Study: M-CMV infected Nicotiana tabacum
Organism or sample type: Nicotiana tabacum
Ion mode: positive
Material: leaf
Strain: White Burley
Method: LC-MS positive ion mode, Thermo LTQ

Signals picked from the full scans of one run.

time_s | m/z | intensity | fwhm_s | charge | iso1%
229 | 450.2 | 1.8e4 | 3 | - | -
229 | 315.4 | 1.6e4 | 3 | - | -
229 | 855.4 | 1.3e4 | 3 | - | -
229 | 321.2 | 5.6e4 | 2 | 1 | 26
229 | 190.1 | 5.3e4 | 2 | - | -
229 | 423.6 | 2.2e4 | 2 | - | -
229 | 262.1 | 2.1e4 | 2 | - | -
229 | 193.1 | 1.9e4 | 8 | - | -
229 | 475.6 | 1.3e4 | 2 | - | -
229 | 183.1 | 5.1e4 | 4 | - | -
229 | 173.0 | 3.1e4 | 3 | - | -
229 | 283.2 | 2.8e4 | 3 | - | -
229 | 314.1 | 1.9e4 | 3 | - | -
230 | 299.1 | 6.8e4 | 2 | - | -
230 | 149.2 | 6.3e4 | 2 | - | -
230 | 168.0 | 6.1e4 | 3 | - | -
230 | 534.1 | 4.7e4 | 2 | 1 | 33
230 | 300.1 | 3.6e4 | 2 | - | -
230 | 926.4 | 2.6e4 | 3 | 1 | 55
230 | 539.4 | 2.0e4 | 4 | - | -
230 | 777.0 | 1.9e4 | 3 | - | -
230 | 288.1 | 1.8e4 | 11 | - | -
230 | 411.4 | 1.6e4 | 3 | - | -
230 | 284.2 | 1.4e4 | 4 | - | -
230 | 166.2 | 5.2e4 | 3 | - | -
230 | 298.2 | 3.4e4 | 3 | - | -
230 | 312.3 | 1.7e4 | 4 | - | -
230 | 519.3 | 1.5e4 | 3 | - | -
231 | 185.1 | 5.8e4 | 7 | - | -
231 | 251.2 | 2.5e4 | 3 | - | -
231 | 774.7 | 2.0e4 | 2 | 1 | 50
231 | 268.1 | 1.6e4 | 3 | - | -
231 | 315.1 | 1.4e4 | 4 | - | -
231 | 704.1 | 1.4e4 | 2 | - | -
231 | 258.0 | 4.0e4 | 2 | - | -
231 | 292.3 | 3.1e4 | 3 | - | -
231 | 345.3 | 2.2e4 | 2 | - | -
231 | 516.7 | 1.8e4 | 3 | - | -
231 | 267.3 | 1.5e4 | 8 | - | -
232 | 379.2 | 4.1e4 | 2 | - | -
